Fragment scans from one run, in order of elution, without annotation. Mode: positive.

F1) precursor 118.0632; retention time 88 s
> 50 %: 91.0243; 92.0179; 103.0237. 15–50 %: 79.0236; 93.0394. ≤ 15 %: 104.0225.

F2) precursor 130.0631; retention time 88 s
> 50 %: 103.0193; 105.0406. 15–50 %: 50.9965; 60.9846; 72.0517; 72.9935; 74.0300; 77.0079; 91.0227; 102.0003; 104.0261; 105.0004; 117.0240. ≤ 15 %: 96.0465.

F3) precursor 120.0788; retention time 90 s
> 50 %: 103.0232. 15–50 %: 50.9970; 91.0220; 93.0388; 104.0238. ≤ 15 %: 54.0145; 77.0091; 79.0229; 80.0210; 92.0200; 94.0377.

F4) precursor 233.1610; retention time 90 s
> 50 %: 86.0659; 188.1075. 15–50 %: 120.0470. ≤ 15 %: 69.0400; 84.0529; 87.0775; 105.0373; 106.0320; 120.0146; 132.0470; 140.0396; 189.1119; 190.1135; 205.0278.

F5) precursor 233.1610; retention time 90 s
> 50 %: 120.0494; 188.1079. 15–50 %: 69.0416; 86.0674; 105.0373. ≤ 15 %: 57.0431; 79.0231; 99.0148; 117.0348; 118.0394; 132.0437; 135.0570; 148.0432; 189.1121.

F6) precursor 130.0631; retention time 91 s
> 50 %: 75.0016; 77.0136; 97.0015; 104.0216; 113.0425; 114.9741. 15–50 %: 73.0037; 101.9979; 103.0252; 117.0377. ≤ 15 %: 87.0044.

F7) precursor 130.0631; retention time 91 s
> 50 %: 77.0127; 103.0263. 15–50 %: 102.0118; 104.0272; 114.9745; 127.0223. ≤ 15 %: 59.0522; 73.0013; 75.0023; 78.0187; 86.0723; 105.0454; 117.0271; 118.0224.

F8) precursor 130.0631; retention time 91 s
> 50 %: 77.0132. 15–50 %: 51.0014. ≤ 15 %: 52.0089; 53.0158; 62.9995; 78.0160; 89.0118; 90.0169; 103.0291.

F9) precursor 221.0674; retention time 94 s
> 50 %: 221.0695. ≤ 15 %: 81.0293; 95.0852; 137.0706; 139.0493; 139.0823; 152.1038; 166.9895; 168.0766; 177.1108; 180.0514; 193.0692; 208.0261; 209.0759.

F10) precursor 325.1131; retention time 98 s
> 50 %: 325.1115. ≤ 15 %: 57.0618; 72.0740; 120.0321; 148.0329; 160.0653; 161.0722; 188.0620; 251.1230; 254.0897; 282.0135; 299.0862; 308.9922; 310.0872.

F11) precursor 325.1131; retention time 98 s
> 50 %: 160.0658. 15–50 %: 70.0579; 77.0313; 115.0472; 120.0370; 130.0184; 148.0294. ≤ 15 %: 58.0580; 82.0588; 91.0443; 116.0393; 161.0723; 191.1417; 238.1171.

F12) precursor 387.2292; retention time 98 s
> 50 %: 387.2248. ≤ 15 %: 145.0909; 164.1142; 223.1054; 241.0854; 279.2441; 294.1227; 305.1363; 316.1510; 326.0809; 332.1102; 334.1334; 344.0447; 372.2071.

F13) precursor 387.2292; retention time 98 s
> 50 %: 387.2249. ≤ 15 %: 81.0290; 122.0872; 128.1358; 133.0912; 144.0400; 146.0619; 184.0756; 195.0779; 209.1197; 236.0558; 273.1588; 280.0950; 345.1749.

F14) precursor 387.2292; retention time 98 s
> 50 %: 85.0539; 105.0658; 132.0332; 146.0606; 149.0612; 212.1048; 244.1102; 328.1103; 387.2281. 15–50 %: 150.0376; 159.0817; 161.0940; 289.0554; 371.0427.

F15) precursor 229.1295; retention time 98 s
> 50 %: 111.0331; 123.0824; 201.1018; 212.0962. 15–50 %: 69.0500; 77.0296; 80.0448; 120.0661; 122.0715; 135.0841; 137.0612; 159.0552; 172.0710; 177.0867.

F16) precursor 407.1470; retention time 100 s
> 50 %: 57.0235; 132.9975; 149.0310; 194.0780. 15–50 %: 59.0388; 71.0754; 105.0567; 107.0394; 138.0420; 145.0550; 160.0815; 239.0779; 275.1587; 351.1330.

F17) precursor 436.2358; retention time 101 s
> 50 %: 436.2395. ≤ 15 %: 172.1101; 197.0937; 198.1066; 201.9878; 301.8936; 319.1029; 333.1979; 344.1411; 367.8443; 418.2398.

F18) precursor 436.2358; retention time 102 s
> 50 %: 85.0081; 130.0600; 140.1104; 152.0298; 203.1537; 209.1367; 213.1161; 215.0809; 237.1174; 238.1297; 247.9475; 265.1103; 290.1687; 295.2104.

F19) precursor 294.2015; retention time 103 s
> 50 %: 84.0805; 276.1945. 15–50 %: 109.0628; 126.0916; 127.1102; 152.0699; 168.1020; 169.1179; 223.1290; 294.2045. ≤ 15 %: 70.0261; 211.1277; 247.1667; 277.2002.

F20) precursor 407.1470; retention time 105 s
> 50 %: 407.1493. ≤ 15 %: 149.0369; 167.1236; 207.1454; 216.0749; 238.0792; 241.1006; 315.1083; 322.1141; 364.1913; 366.1053; 375.1214; 391.1401; 393.1659.

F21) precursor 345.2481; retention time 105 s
> 50 %: 108.0444; 182.0611; 345.2502. 15–50 %: 126.0542; 207.0329; 223.0638. ≤ 15 %: 99.0508; 109.0476; 145.0639; 179.1189; 183.0616; 209.1079; 253.1311.

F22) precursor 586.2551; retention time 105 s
> 50 %: 586.2592. ≤ 15 %: 64.9769; 140.0723; 161.8744; 237.1221; 281.1157; 315.2115; 387.1801; 418.4090; 459.1927; 474.3036; 500.2068; 569.1718; 571.1989.

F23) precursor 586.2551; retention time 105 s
> 50 %: 586.2617. ≤ 15 %: 57.0687; 87.0406; 140.0682; 166.0769; 257.0732; 264.1050; 267.1138; 270.1865; 306.1382; 339.1800; 341.1180; 383.2305; 570.2455.

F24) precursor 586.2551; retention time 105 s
> 50 %: 586.2589. 15–50 %: 57.0304; 140.0725; 204.0564; 245.0600; 302.1939; 469.2036. ≤ 15 %: 261.0903; 290.8548; 356.1981; 371.0991; 459.1918; 477.1128; 544.1873.

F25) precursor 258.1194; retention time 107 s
> 50 %: 258.1232. 15–50 %: 230.1279. ≤ 15 %: 140.1257; 145.0433; 156.0490; 162.0639; 185.1103; 189.0611; 212.0708; 215.1512; 218.0762; 230.0780; 232.0121; 241.1404.

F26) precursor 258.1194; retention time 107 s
> 50 %: 162.0635; 202.0646; 258.1221. 15–50 %: 65.0373; 106.0613; 124.0736; 132.0432; 161.0674; 163.0635; 165.1337; 174.0663; 202.1417; 216.0590; 230.1286.

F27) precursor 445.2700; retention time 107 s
> 50 %: 445.2752. ≤ 15 %: 111.0031; 117.0886; 140.0645; 148.0705; 183.0993; 200.9916; 226.0760; 332.1121; 335.1472; 348.1815; 413.1922; 427.1466; 431.2090.

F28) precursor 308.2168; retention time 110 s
> 50 %: 308.2189. ≤ 15 %: 105.9165; 123.1170; 125.0909; 150.0883; 152.0683; 239.1118; 265.1768; 265.2107; 290.2128; 291.2035.

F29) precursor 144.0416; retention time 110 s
> 50 %: 144.0427. ≤ 15 %: 60.0778; 87.0421; 106.0615; 115.0533; 116.0454; 117.0596; 118.0495; 129.0307; 129.0625.

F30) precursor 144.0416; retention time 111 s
> 50 %: 63.0199; 65.0356; 89.0353. 15–50 %: 58.0664; 59.0279; 59.0692; 75.0228; 77.0361; 78.0391; 90.0392; 104.0524; 115.0556; 117.0494; 117.0604.

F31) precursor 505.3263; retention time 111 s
> 50 %: 505.3297. ≤ 15 %: 137.0830; 140.0623; 260.1038; 274.1162; 276.1094; 298.1475; 375.1662; 400.1819; 462.3251; 475.2154; 476.0589; 489.1630; 493.0233.

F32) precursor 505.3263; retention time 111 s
> 50 %: 505.3280. 15–50 %: 174.0859; 207.0267; 224.1004; 237.0962; 249.0957; 251.0990; 256.1506. ≤ 15 %: 169.1282; 223.0521; 239.0756; 253.1509; 267.1219; 337.0806.

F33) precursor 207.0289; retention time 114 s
> 50 %: 190.9995; 207.0318. 15–50 %: 73.0478; 192.0002. ≤ 15 %: 57.0686; 96.0775; 125.0581; 133.0490; 137.0739; 162.9633; 167.1145; 180.0480; 190.0167; 192.9995.

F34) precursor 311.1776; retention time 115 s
> 50 %: 311.1775. 15–50 %: 88.0742; 185.1653; 197.1028; 210.1238; 296.1776. ≤ 15 %: 71.0826; 100.1187; 197.0407; 198.1208; 224.2343; 249.0090; 268.0930; 297.1131.

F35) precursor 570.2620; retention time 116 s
> 50 %: 570.2636. ≤ 15 %: 89.0620; 133.0899; 175.1335; 230.2625; 256.1720; 322.1109; 341.1665; 385.1211; 446.0887; 500.1966; 524.1750; 567.3180; 567.3922.

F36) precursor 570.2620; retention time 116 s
> 50 %: 570.2668. 15–50 %: 163.0730; 202.0872; 203.0755; 247.1679; 287.1925; 383.2154; 395.2023; 405.2045; 409.1329; 428.1854; 435.1851. ≤ 15 %: 471.2532; 472.1977.

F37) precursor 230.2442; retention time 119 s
> 50 %: 57.0729. 15–50 %: 71.0871; 149.0490; 161.0687; 185.1133; 212.2487. ≤ 15 %: 62.0610; 85.1074; 119.0618; 135.0052; 165.0857; 203.1126.

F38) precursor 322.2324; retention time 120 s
> 50 %: 152.0708; 304.2263. 15–50 %: 67.0551; 97.0651; 125.0817; 144.0407; 159.0907; 168.0990; 178.0821; 237.1418; 268.1597; 275.1959; 295.0504; 304.1575.

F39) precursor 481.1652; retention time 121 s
> 50 %: 481.1714. ≤ 15 %: 117.0954; 159.1078; 179.1176; 224.0613; 258.1157; 335.1383; 340.1703; 362.1141; 384.1253; 413.1711; 449.2357; 476.8391; 478.4034.

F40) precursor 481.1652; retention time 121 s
> 50 %: 481.1708. ≤ 15 %: 85.0344; 110.0579; 117.0933; 140.0613; 169.0945; 225.0614; 227.1562; 263.1699; 287.0728; 337.2265; 351.2349; 391.1524; 464.1573.

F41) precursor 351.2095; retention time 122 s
> 50 %: 123.0788; 179.1324; 215.0851; 266.9955; 349.1570. 15–50 %: 219.1806; 235.1663; 240.2248; 265.0948; 269.0792; 295.0667; 307.1004; 308.0950; 326.1470.

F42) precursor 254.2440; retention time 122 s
> 50 %: 254.2475. ≤ 15 %: 84.0775; 89.0819; 100.0766; 129.9853; 131.0878; 140.0688; 169.1392; 182.0817; 195.0233; 195.1092; 215.1408; 237.2047; 240.1059.

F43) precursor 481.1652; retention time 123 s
> 50 %: 72.0883; 261.1239; 276.9518; 278.0447; 371.1360. 15–50 %: 229.2199; 376.1128; 389.1755; 439.1275; 454.0495; 463.9293.

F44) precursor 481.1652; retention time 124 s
> 50 %: 70.0717; 207.0435. 15–50 %: 73.0549; 84.0687; 121.0832; 176.0789; 177.0240; 194.1178; 224.1088; 234.1304; 240.1506; 281.1306; 281.1930; 436.2123.

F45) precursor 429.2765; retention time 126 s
> 50 %: 387.2355; 429.2822. 15–50 %: 71.0482; 120.0810; 137.0434; 149.0417; 176.0716; 207.0288; 228.0825; 304.0902; 388.2281. ≤ 15 %: 262.0964; 275.0790; 389.2315.

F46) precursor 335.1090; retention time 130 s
> 50 %: 335.1124. ≤ 15 %: 117.0659; 152.0692; 159.0839; 159.1200; 176.1449; 260.1754; 265.1855; 293.2109; 293.2560; 304.2230; 318.2093; 318.2468; 319.2551.

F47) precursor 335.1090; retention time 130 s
> 50 %: 71.0100; 84.0768; 105.0729; 107.0834; 126.0913; 171.1148. 15–50 %: 97.0239; 108.0941; 109.0632; 124.0743; 177.0817; 208.0286; 209.1112; 232.1023.

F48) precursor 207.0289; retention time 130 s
> 50 %: 73.0469; 118.9991. 15–50 %: 75.0278; 115.0057; 133.0131; 135.0088; 162.9707; 164.9880; 188.9809; 191.0015; 191.9992. ≤ 15 %: 71.0309; 166.9796; 176.1052.

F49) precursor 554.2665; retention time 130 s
> 50 %: 554.2723. 15–50 %: 59.0481; 526.2899. ≤ 15 %: 89.0561; 105.0705; 144.0468; 154.1625; 182.0627; 216.0049; 340.1928; 366.1179; 396.2095; 449.1476; 527.2925.

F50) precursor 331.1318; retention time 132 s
> 50 %: 331.1349. ≤ 15 %: 87.0471; 194.1153; 204.1076; 217.0712; 222.1596; 233.0614; 246.1136; 256.2578; 300.1514; 305.1152; 316.1327.

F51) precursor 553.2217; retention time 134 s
> 50 %: 67.0524; 88.0512; 89.0635; 167.1148; 239.1110; 261.0968; 331.1768; 335.1132; 407.1575. 15–50 %: 173.0952; 318.1547; 389.1319; 480.1595; 481.1768.

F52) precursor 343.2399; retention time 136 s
> 50 %: 343.2436. ≤ 15 %: 68.0160; 90.9803; 238.1992; 284.1120; 285.1358; 307.2332; 327.1821; 328.1044; 328.1826.

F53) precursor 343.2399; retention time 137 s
> 50 %: 343.2426. ≤ 15 %: 135.0780; 190.0807; 200.0677; 211.0968; 230.2567; 242.2562; 251.1564; 266.2770; 284.2954; 284.6864; 299.1101; 328.3257; 333.1807.

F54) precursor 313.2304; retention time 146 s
> 50 %: 313.2303. 15–50 %: 89.0560; 95.0836. ≤ 15 %: 222.1185; 225.1652; 245.0956; 256.2686; 286.1822; 295.0831; 298.2633.

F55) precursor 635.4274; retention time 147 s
> 50 %: 635.4303. ≤ 15 %: 631.6462.

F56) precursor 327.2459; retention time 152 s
> 50 %: 72.9521; 88.0898.

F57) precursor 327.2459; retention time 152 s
> 50 %: 86.0827; 154.1022; 216.1226; 300.2198; 310.3304; 312.3376.

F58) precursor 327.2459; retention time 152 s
> 50 %: 57.0862; 70.0825; 88.0959; 106.1073. 15–50 %: 83.1038; 263.1873. ≤ 15 %: 71.1046; 210.1210; 268.3307; 282.3080.

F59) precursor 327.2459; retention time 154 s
> 50 %: 264.8113; 310.3342. 15–50 %: 132.1171; 268.3191; 284.3241. ≤ 15 %: 311.3300.

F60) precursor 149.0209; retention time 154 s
> 50 %: 89.0816; 132.0611; 135.0350. 15–50 %: 93.0507; 93.0875; 121.0441; 123.0609. ≤ 15 %: 122.0497.

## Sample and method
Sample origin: Antarctic bacteria
Mass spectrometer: Agilent QTOF
Data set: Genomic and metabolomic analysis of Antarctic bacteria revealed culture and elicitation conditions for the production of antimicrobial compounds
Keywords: Metabolome, Antarctic, Bacteria
MassIVE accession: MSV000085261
